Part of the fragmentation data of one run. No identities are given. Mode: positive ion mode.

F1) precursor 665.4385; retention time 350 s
665.433  100, 401.293  28, 662.437  21, 663.460  13, 175.130  13, 663.014  11, 87.037  10, 607.406  10, 137.009  9, 653.944  9

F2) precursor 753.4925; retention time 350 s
753.489  100, 445.308  15, 427.312  10, 489.334  9, 215.149  7, 751.537  7, 267.906  6, 383.276  6, 367.115  6, 411.150  6

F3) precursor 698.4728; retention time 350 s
698.471  100, 696.926  42, 214.147  41, 695.415  39, 696.406  33, 695.536  33, 273.187  24, 89.056  22, 166.090  22, 359.238  22

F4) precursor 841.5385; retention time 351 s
841.541  100, 489.336  7, 533.362  7, 525.276  7, 839.555  7, 595.310  7, 102.066  4, 162.036  4, 790.009  4, 507.269  4

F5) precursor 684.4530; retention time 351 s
684.451  100, 682.458  30, 680.955  15, 366.156  14, 273.220  12, 117.086  12, 520.985  12, 186.115  11, 214.132  11, 569.325  11

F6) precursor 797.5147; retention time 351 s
797.512  100, 489.343  8, 533.364  7, 521.458  5, 411.136  5, 768.989  5, 141.162  4, 795.565  4, 211.182  4, 302.875  4

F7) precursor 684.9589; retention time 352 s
684.954  100, 598.406  15, 361.765  15, 301.288  14, 483.354  13, 664.532  13, 449.317  13, 301.228  12, 453.337  12, 120.110  11

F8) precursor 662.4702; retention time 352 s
175.133  100, 401.281  84, 137.105  73, 323.098  68, 262.195  63, 476.419  61, 660.466  57, 233.166  56, 659.452  52, 87.043  49

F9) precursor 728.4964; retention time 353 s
728.499  100, 337.105  13, 117.087  11, 726.521  10, 166.127  10, 253.190  9, 195.154  9, 338.109  7, 142.048  6, 157.122  6

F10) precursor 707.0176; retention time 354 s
175.134  100, 117.087  82, 166.128  57, 108.084  55, 365.136  40, 233.173  34, 204.154  32, 137.105  28, 99.079  25, 157.121  23

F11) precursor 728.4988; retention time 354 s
728.499  100, 337.103  17, 726.026  6, 175.135  5, 137.101  5, 505.335  3, 725.443  3, 338.104  3, 447.294  3, 157.098  3

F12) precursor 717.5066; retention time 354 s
186.124  100, 215.142  89, 117.087  74, 273.188  71, 157.101  56, 389.249  50, 244.167  45, 505.350  45, 81.027  29, 291.214  25

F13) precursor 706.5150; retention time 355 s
175.131  100, 117.087  70, 233.177  69, 204.153  49, 137.105  43, 262.196  41, 166.125  37, 337.109  32, 108.080  30, 291.221  29

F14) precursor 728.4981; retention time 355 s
728.495  100, 337.109  11, 339.111  4, 447.292  4, 685.454  4, 621.414  3, 726.026  3, 337.142  3, 137.112  3, 157.097  3

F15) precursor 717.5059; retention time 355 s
186.123  100, 215.142  76, 244.164  64, 117.088  63, 273.188  53, 175.131  52, 157.103  34, 621.418  31, 447.296  29, 505.348  29

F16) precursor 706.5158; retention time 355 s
117.087  100, 175.132  98, 233.175  96, 204.153  90, 108.083  77, 137.104  59, 262.197  36, 166.127  36, 115.071  34, 365.134  30

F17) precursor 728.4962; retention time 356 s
728.496  100, 726.518  5, 389.264  4, 337.106  3, 273.187  3, 726.018  3, 215.149  3, 115.073  2, 186.124  2, 724.469  2

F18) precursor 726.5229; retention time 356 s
117.088  100, 175.132  82, 233.174  61, 726.526  60, 166.128  59, 337.108  55, 505.330  36, 215.142  34, 365.156  34, 244.165  34

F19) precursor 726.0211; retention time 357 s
117.087  100, 137.106  53, 99.074  53, 157.120  50, 232.168  42, 685.440  42, 291.218  41, 195.146  35, 175.128  34, 186.120  34

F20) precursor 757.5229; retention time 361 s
757.520  100, 754.493  94, 753.485  48, 445.313  18, 553.393  16, 487.339  14, 755.489  14, 755.017  14, 337.111  13, 445.125  12

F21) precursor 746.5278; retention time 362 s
273.184  100, 244.163  93, 186.127  81, 117.087  72, 744.845  69, 215.149  60, 101.092  46, 157.121  45, 389.253  45, 302.209  43

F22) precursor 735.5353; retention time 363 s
175.131  100, 117.089  88, 262.197  75, 233.174  71, 108.082  50, 137.104  50, 204.149  49, 166.127  47, 157.119  46, 291.216  42

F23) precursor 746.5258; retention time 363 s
744.845  100, 175.132  97, 273.190  68, 233.175  66, 215.145  58, 186.123  58, 447.297  56, 244.167  54, 621.422  52, 117.087  50

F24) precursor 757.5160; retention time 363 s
757.520  100, 754.499  12, 753.480  6, 755.556  5, 273.183  3, 331.216  3, 403.272  3, 186.124  3, 215.145  3, 371.243  3

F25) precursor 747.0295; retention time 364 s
186.123  100, 215.141  86, 244.166  82, 331.228  54, 117.088  53, 273.189  51, 389.248  47, 302.207  46, 447.299  46, 175.129  44

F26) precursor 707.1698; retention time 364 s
707.169  100, 372.105  12, 371.099  9, 357.072  8, 299.065  6, 365.138  6, 298.084  6, 359.026  5, 356.070  4, 431.089  4

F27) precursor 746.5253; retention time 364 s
215.147  100, 175.131  95, 273.185  93, 117.088  90, 244.166  85, 186.123  75, 157.100  63, 302.207  60, 115.071  50, 99.076  46

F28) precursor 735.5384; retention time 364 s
175.131  100, 233.174  90, 117.089  75, 108.083  73, 166.124  50, 262.197  46, 137.105  43, 115.073  33, 87.039  26, 101.093  25

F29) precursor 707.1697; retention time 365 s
707.168  100, 365.142  12, 371.099  9, 223.066  8, 285.017  8, 355.070  8, 447.116  7, 373.107  6, 356.069  6, 225.065  5

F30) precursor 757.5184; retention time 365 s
757.517  100, 755.041  10, 754.500  8, 755.530  5, 337.108  4, 563.371  4, 273.188  3, 99.079  3, 117.087  3, 186.130  2

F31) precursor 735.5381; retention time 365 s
175.133  100, 233.174  90, 108.081  86, 137.104  64, 117.086  62, 115.073  54, 262.196  45, 99.074  39, 101.092  34, 157.122  31

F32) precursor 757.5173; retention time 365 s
757.518  100, 754.500  6, 753.488  5, 755.543  5, 447.296  3, 175.132  2, 563.368  2, 267.174  2, 117.092  2, 380.251  2

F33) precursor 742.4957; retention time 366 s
742.493  100, 117.089  28, 175.131  28, 389.258  25, 273.187  24, 186.127  19, 525.357  18, 115.075  17, 214.138  17, 360.244  16

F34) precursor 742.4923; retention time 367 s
742.495  100, 186.123  21, 433.297  15, 505.337  15, 447.300  13, 115.075  9, 117.089  9, 271.230  9, 175.131  9, 157.121  8

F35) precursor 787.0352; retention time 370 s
787.040  100, 365.138  19, 785.531  6, 422.995  6, 359.129  5, 338.116  4, 618.803  4, 784.059  4, 115.106  4, 209.000  4

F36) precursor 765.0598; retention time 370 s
233.174  100, 175.133  90, 117.087  89, 262.196  76, 137.106  59, 108.081  58, 115.074  37, 166.127  37, 157.121  35, 195.151  32

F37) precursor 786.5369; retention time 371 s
786.541  100, 784.053  7, 389.252  6, 784.547  5, 784.869  4, 175.129  4, 337.091  3, 366.161  3, 117.086  3, 215.140  3

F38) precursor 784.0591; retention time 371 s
117.086  100, 186.124  85, 244.169  85, 505.335  77, 365.143  75, 213.146  70, 781.539  68, 476.888  66, 357.200  64, 663.436  62

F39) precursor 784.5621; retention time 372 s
117.087  100, 157.117  97, 233.176  88, 337.103  86, 365.134  81, 166.128  79, 447.290  79, 197.100  65, 291.217  65, 389.262  56

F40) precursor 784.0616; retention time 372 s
784.071  100, 175.132  97, 563.384  82, 781.588  81, 389.279  78, 273.189  72, 233.172  68, 621.409  65, 177.125  64, 418.310  64

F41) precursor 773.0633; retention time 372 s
244.166  100, 215.145  75, 302.208  72, 389.253  72, 273.185  57, 175.131  53, 563.379  48, 621.418  46, 505.335  45, 447.296  42

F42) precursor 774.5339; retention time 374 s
273.186  100, 186.124  97, 117.087  78, 244.165  76, 215.141  70, 175.131  66, 302.209  59, 771.511  59, 772.014  58, 772.521  46

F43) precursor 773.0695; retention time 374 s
302.204  100, 117.089  98, 771.516  95, 621.415  87, 273.187  80, 215.146  68, 737.498  68, 244.166  64, 233.174  60, 175.129  58

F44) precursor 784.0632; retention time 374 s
186.126  100, 784.062  91, 233.170  75, 563.375  65, 157.120  64, 366.156  58, 781.615  58, 365.138  56, 206.145  52, 371.242  51

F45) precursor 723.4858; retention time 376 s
663.454  100, 607.387  54, 664.454  43, 551.328  42, 495.289  20, 685.444  19, 117.088  18, 495.261  15, 439.201  14, 552.338  12

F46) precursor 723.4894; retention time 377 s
663.455  100, 664.455  64, 607.392  53, 551.326  35, 685.437  35, 608.391  20, 495.269  17, 552.330  14, 665.454  13, 439.203  12

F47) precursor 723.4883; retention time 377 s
663.453  100, 664.457  56, 607.388  46, 551.329  35, 685.433  29, 608.396  20, 495.266  17, 552.334  14, 439.201  13, 665.465  13

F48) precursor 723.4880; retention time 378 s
663.453  100, 664.458  50, 607.392  42, 551.325  28, 685.435  26, 495.266  17, 608.393  15, 665.458  11, 552.335  9, 686.439  6

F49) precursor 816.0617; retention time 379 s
816.063  100, 814.550  34, 813.590  13, 496.340  8, 663.441  6, 812.007  5, 151.054  5, 213.116  5, 563.905  5, 774.115  5

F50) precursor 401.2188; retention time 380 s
352.679  100, 353.675  49, 389.707  40, 399.311  23, 354.177  20, 163.078  15, 353.183  15, 317.951  12, 354.666  10, 335.808  10

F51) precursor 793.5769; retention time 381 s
175.131  100, 233.174  89, 204.151  71, 137.103  62, 117.087  58, 157.119  53, 166.125  39, 262.193  29, 291.216  27, 108.082  25

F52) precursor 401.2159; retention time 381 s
352.680  100, 353.678  52, 354.176  32, 353.176  32, 399.312  12, 389.712  10, 401.219  10, 354.669  9, 379.002  8, 147.110  8

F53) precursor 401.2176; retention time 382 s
352.680  100, 353.678  47, 353.180  30, 399.303  26, 389.710  17, 354.179  16, 390.212  15, 372.291  9, 378.002  9, 278.083  8

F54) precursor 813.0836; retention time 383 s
244.162  100, 302.207  70, 811.535  59, 186.122  56, 166.125  50, 360.755  40, 151.055  38, 357.278  38, 621.430  37, 215.150  36

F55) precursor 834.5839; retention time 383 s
173.077  100, 186.121  28, 273.190  24, 244.167  23, 215.147  15, 174.079  14, 331.229  9, 117.087  8, 805.579  8, 360.244  8

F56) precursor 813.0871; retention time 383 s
663.456  100, 117.086  93, 186.123  87, 806.578  80, 150.099  78, 233.179  78, 621.427  78, 331.230  72, 153.094  70, 317.086  70

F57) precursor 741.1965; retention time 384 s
299.058  100, 503.109  88, 429.092  51, 359.026  46, 504.105  35, 505.108  32, 225.044  30, 663.447  29, 433.302  28, 239.094  28

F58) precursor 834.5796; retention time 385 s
173.078  100, 117.090  21, 331.225  12, 332.230  11, 175.130  11, 302.708  11, 389.264  11, 186.123  10, 505.336  10, 215.141  10

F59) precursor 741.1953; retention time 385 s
299.061  100, 503.108  69, 429.090  48, 300.061  38, 359.030  34, 239.094  33, 355.065  33, 504.107  33, 415.035  32, 430.089  24

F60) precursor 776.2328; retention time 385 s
355.069  100, 371.106  85, 429.091  59, 445.120  52, 299.064  50, 372.107  36, 446.129  33, 223.060  31, 357.062  29, 503.108  29

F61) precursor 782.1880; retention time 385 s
782.185  100, 373.102  38, 355.070  32, 372.102  27, 223.064  26, 371.102  24, 607.396  23, 663.454  23, 664.480  17, 357.075  16

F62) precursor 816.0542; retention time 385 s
816.060  100, 355.068  37, 371.103  26, 503.112  20, 359.023  13, 372.105  13, 814.548  12, 299.068  12, 445.116  11, 429.088  10

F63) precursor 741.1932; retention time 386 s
299.062  100, 503.109  62, 429.089  42, 504.105  30, 239.096  28, 300.059  27, 359.028  27, 355.068  25, 415.039  23, 505.108  20

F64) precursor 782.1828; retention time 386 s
357.070  100, 782.182  98, 124.080  68, 371.111  52, 373.101  40, 663.453  40, 117.089  36, 337.107  36, 123.088  33, 664.459  27

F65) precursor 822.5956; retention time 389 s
233.173  100, 117.088  63, 175.131  42, 137.105  39, 115.073  39, 291.216  36, 262.195  32, 157.122  32, 204.148  28, 101.092  25

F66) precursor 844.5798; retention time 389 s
844.578  100, 842.617  17, 842.556  7, 790.903  6, 736.961  5, 737.501  5, 563.380  5, 349.266  5, 171.063  5, 185.113  5

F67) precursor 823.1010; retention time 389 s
291.217  100, 262.196  86, 117.088  77, 175.131  74, 233.172  73, 115.070  66, 204.151  65, 108.086  50, 195.147  47, 101.090  41

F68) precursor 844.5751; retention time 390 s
844.578  100, 842.108  14, 842.601  9, 842.543  7, 621.419  7, 737.505  5, 843.058  5, 233.136  4, 841.535  4, 677.061  4

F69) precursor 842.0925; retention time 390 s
842.105  100, 181.136  37, 273.694  35, 839.652  33, 117.082  32, 222.048  32, 262.189  32, 389.251  32, 761.546  32, 493.409  31

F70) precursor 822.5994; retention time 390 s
233.173  100, 117.087  52, 175.130  52, 262.198  42, 291.215  38, 204.153  31, 137.104  22, 320.238  21, 101.094  20, 195.147  19

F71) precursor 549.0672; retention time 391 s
108.084  100, 117.088  74, 175.131  50, 118.092  42, 137.103  41, 524.439  26, 337.102  23, 407.297  22, 115.073  21, 167.132  21

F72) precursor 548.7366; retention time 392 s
117.089  100, 108.082  97, 175.133  49, 87.039  37, 137.104  37, 291.216  31, 157.120  29, 233.172  26, 195.150  25, 115.070  24

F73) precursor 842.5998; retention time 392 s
842.600  100, 795.545  97, 197.116  90, 175.129  87, 233.177  84, 833.588  77, 302.205  72, 447.298  67, 137.105  61, 273.197  61

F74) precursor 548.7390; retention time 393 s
117.089  100, 337.099  52, 137.104  29, 425.306  23, 485.030  20, 99.076  20, 106.032  19, 267.242  18, 405.809  18, 494.011  18

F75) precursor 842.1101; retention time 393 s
117.089  100, 737.514  98, 447.288  88, 621.427  84, 834.615  84, 177.120  76, 263.197  76, 137.104  71, 173.119  61, 215.145  59

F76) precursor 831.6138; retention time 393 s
186.124  100, 244.165  93, 447.293  83, 302.206  78, 117.088  65, 829.555  57, 505.334  51, 273.189  49, 621.414  47, 563.380  47

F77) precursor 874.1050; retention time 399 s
874.100  100, 872.604  22, 871.118  10, 229.144  9, 319.196  7, 871.629  7, 533.341  7, 101.091  6, 291.222  6, 313.209  6

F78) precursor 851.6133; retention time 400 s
233.172  100, 175.133  73, 262.199  44, 101.090  41, 117.088  39, 159.136  33, 291.216  29, 115.073  29, 137.103  29, 108.080  28

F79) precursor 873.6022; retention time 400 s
873.596  100, 871.624  21, 871.134  10, 331.742  7, 866.431  7, 157.102  7, 166.127  6, 369.257  6, 564.418  6, 338.105  6

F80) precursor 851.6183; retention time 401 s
175.130  100, 233.174  88, 117.088  77, 262.196  64, 166.125  55, 291.215  44, 99.077  43, 108.083  42, 157.120  40, 204.152  37

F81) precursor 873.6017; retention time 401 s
873.604  100, 871.605  9, 621.424  8, 853.602  8, 870.620  8, 871.136  7, 870.673  5, 322.227  5, 215.146  5, 327.905  5

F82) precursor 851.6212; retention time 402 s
175.131  100, 233.173  96, 291.217  54, 204.153  36, 262.197  34, 166.127  32, 87.039  29, 137.106  28, 101.092  28, 349.261  27

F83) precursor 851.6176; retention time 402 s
233.175  100, 117.087  87, 175.132  75, 291.217  49, 166.126  37, 99.077  35, 204.154  35, 262.196  33, 195.144  25, 115.073  21

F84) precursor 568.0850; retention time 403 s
117.088  100, 108.081  88, 565.571  64, 175.133  63, 310.311  38, 115.072  37, 233.174  37, 195.148  32, 137.101  29, 99.074  29

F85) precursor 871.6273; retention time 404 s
871.624  100, 679.452  50, 506.356  24, 388.779  22, 853.573  21, 448.280  20, 358.279  20, 207.125  18, 264.183  18, 564.375  16

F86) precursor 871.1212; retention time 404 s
871.119  100, 389.257  59, 233.180  55, 795.540  48, 679.455  38, 620.407  38, 737.505  34, 204.157  33, 369.259  32, 302.723  28

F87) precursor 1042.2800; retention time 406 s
371.101  100, 503.108  92, 429.090  90, 355.071  81, 445.120  66, 430.089  48, 356.071  43, 285.013  41, 299.062  34, 359.032  29

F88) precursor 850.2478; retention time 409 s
371.102  100, 355.068  73, 372.101  60, 299.063  59, 445.117  53, 356.073  41, 285.012  40, 175.135  38, 225.044  37, 117.088  37

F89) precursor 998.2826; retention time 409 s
355.072  100, 445.120  66, 371.102  65, 429.083  52, 372.099  48, 299.061  44, 359.027  30, 223.060  27, 373.099  26, 221.084  18

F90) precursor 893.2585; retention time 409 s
355.071  100, 371.102  80, 445.117  47, 356.074  31, 299.064  30, 429.088  28, 372.103  25, 446.122  25, 503.115  19, 359.031  19

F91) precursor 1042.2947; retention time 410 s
355.070  100, 371.101  73, 429.089  67, 445.119  53, 503.107  45, 372.100  33, 299.060  31, 430.089  31, 359.031  30, 356.071  24

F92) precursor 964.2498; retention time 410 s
355.068  100, 429.090  99, 299.061  84, 239.093  73, 503.111  62, 430.092  58, 356.065  51, 285.007  36, 300.062  36, 431.091  36

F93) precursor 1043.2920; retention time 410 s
371.103  100, 355.069  88, 429.087  83, 299.061  70, 445.120  59, 372.102  48, 356.071  38, 446.123  35, 503.107  33, 359.026  33

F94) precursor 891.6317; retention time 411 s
355.069  100, 371.102  84, 445.122  60, 503.111  41, 429.087  40, 299.061  38, 389.251  38, 302.209  37, 372.098  36, 356.069  35

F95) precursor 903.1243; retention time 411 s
903.122  100, 901.613  30, 900.644  15, 900.144  8, 279.191  7, 854.596  7, 738.499  7, 255.183  6, 290.871  6, 795.541  6

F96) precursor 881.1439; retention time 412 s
175.131  100, 233.175  95, 291.221  60, 108.081  58, 262.194  56, 117.085  51, 407.305  44, 99.077  41, 159.137  38, 166.125  38

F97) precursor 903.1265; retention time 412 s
903.126  100, 901.622  11, 900.143  6, 157.117  5, 273.187  5, 375.097  5, 900.651  4, 316.203  4, 901.167  4, 389.261  4

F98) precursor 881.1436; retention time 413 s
175.132  100, 117.087  77, 233.174  68, 262.197  57, 166.125  52, 137.103  42, 115.072  36, 108.083  31, 320.241  28, 291.220  27

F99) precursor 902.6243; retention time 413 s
902.621  100, 900.135  15, 186.121  7, 99.077  5, 900.652  5, 622.423  4, 272.177  4, 195.150  4, 360.253  4, 444.844  4

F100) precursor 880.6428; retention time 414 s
175.132  100, 233.173  90, 262.198  68, 108.083  52, 101.093  51, 117.086  49, 291.218  42, 195.147  27, 204.150  27, 87.039  25

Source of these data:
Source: Homo sapiens
Instrument: maXis
Sample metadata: clinical group: healthy; material: feces
Title: DrugMetabolism
Keywords: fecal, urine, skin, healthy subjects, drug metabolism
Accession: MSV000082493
